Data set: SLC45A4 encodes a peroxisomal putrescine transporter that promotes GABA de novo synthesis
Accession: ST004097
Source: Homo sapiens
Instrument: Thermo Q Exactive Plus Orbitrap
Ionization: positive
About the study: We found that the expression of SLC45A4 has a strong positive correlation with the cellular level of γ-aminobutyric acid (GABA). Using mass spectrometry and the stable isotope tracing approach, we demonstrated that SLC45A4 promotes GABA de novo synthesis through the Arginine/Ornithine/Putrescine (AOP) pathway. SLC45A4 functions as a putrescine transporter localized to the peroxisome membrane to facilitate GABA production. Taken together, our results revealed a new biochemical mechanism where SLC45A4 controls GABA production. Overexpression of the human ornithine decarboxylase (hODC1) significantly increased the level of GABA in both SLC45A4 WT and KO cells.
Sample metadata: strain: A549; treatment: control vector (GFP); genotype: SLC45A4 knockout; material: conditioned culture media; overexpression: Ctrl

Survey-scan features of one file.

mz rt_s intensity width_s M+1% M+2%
87.092 2 1.8e5 3 - -
393.298 20 4.5e4 62 - -
338.108 35 4.1e4 64 - -
554.906 43 1.8e5 3 - -
571.932 43 1.2e5 3 - -
571.932 59 1.6e5 2 - -
537.878 59 7.9e4 2 - -
508.319 69 8.0e4 6 - -
491.292 69 5.6e4 8 - -
444.379 70 7.7e4 6 - -
490.345 70 6.5e4 6 - -
473.318 70 5.7e4 4 - -
801.552 70 5.4e4 6 - -
244.191 70 9.2e4 12 - -
384.347 70 6.9e4 6 - -
802.554 70 5.6e4 6 - -
543.343 70 4.7e4 3 - -
509.279 70 4.2e4 5 - -
474.291 70 4.2e4 20 - -
698.500 70 4.0e4 3 - -
227.128 70 4.4e4 6 - -
492.324 71 1.3e5 6 - -
502.317 71 8.6e4 6 - -
250.119 71 6.4e4 5 - -
789.038 71 5.1e4 6 - -
700.484 71 4.1e4 3 - -
545.350 71 1.1e5 9 38 -
766.525 71 8.3e4 6 77 -
463.364 71 5.5e4 5 - -
209.154 71 5.2e4 11 - -
833.064 71 4.7e4 5 - -
487.297 71 7.5e4 7 - -
422.347 71 6.5e4 6 - -
744.510 71 5.8e4 6 77 -
311.219 71 4.6e4 2 - -
350.290 72 2.0e5 6 - -
482.369 72 1.2e5 6 - -
449.287 72 9.6e4 4 - -
810.550 72 7.3e4 5 81 -
788.536 72 7.2e4 6 - -
502.374 72 7.1e4 5 - -
378.321 72 6.9e4 6 - -
341.317 72 6.4e4 6 - -
685.435 72 6.3e4 8 - -
227.201 72 6.2e4 8 - -
792.629 72 5.0e4 6 - -
393.039 72 4.2e4 2 - -
414.321 72 4.1e4 4 - -
512.416 72 4.0e4 3 - -
554.427 72 3.9e4 4 - -
449.349 72 2.0e5 6 - -
438.343 72 1.6e5 6 25 -
405.261 72 1.0e5 5 - -
394.353 72 8.7e4 10 - -
723.513 72 7.2e4 10 - -
355.246 72 6.6e4 6 - -
526.432 72 5.8e4 7 - -
510.401 72 5.0e4 3 - -
427.304 72 3.7e4 3 - -
394.316 72 1.9e5 7 26 -
383.279 72 7.1e4 6 - -
409.281 72 5.9e4 5 - -
475.364 72 4.7e4 5 - -
397.306 72 4.5e4 5 - -
199.073 72 3.9e4 2 - -
354.264 72 3.9e4 72 - -
414.215 73 8.1e4 6 - -
458.347 73 7.3e4 5 - -
832.562 73 6.6e4 6 - -
493.313 73 5.7e4 4 - -
773.493 73 5.5e4 3 - -
678.477 73 5.3e4 4 - -
352.306 73 5.0e4 4 - -
483.374 73 4.8e4 3 - -
780.539 73 4.1e4 4 - -
351.293 73 4.1e4 3 - -
422.321 73 1.8e5 6 - -
614.448 73 1.1e5 5 39 -
570.422 73 9.6e4 5 - -
590.426 73 5.5e4 5 - -
141.102 73 3.7e4 2 - -
534.391 73 1.4e5 5 - -
658.473 73 9.4e4 5 42 -
438.379 73 8.8e4 10 - -
482.405 73 8.2e4 8 - -
546.401 73 7.0e4 5 - -
396.295 73 6.9e4 7 - -
450.353 73 6.1e4 5 - -
446.254 73 5.9e4 7 - -
466.374 73 5.9e4 6 - -
634.453 73 5.6e4 4 - -
454.291 73 4.8e4 3 - -
376.305 73 4.1e4 3 - -
840.568 73 1.7e5 5 61 -
702.500 73 1.2e5 4 41 -
451.314 73 1.1e5 4 41 -
526.396 73 1.0e5 5 42 -
746.526 73 8.2e4 5 - -
453.168 73 7.4e4 6 - -
790.552 73 6.9e4 6 - -
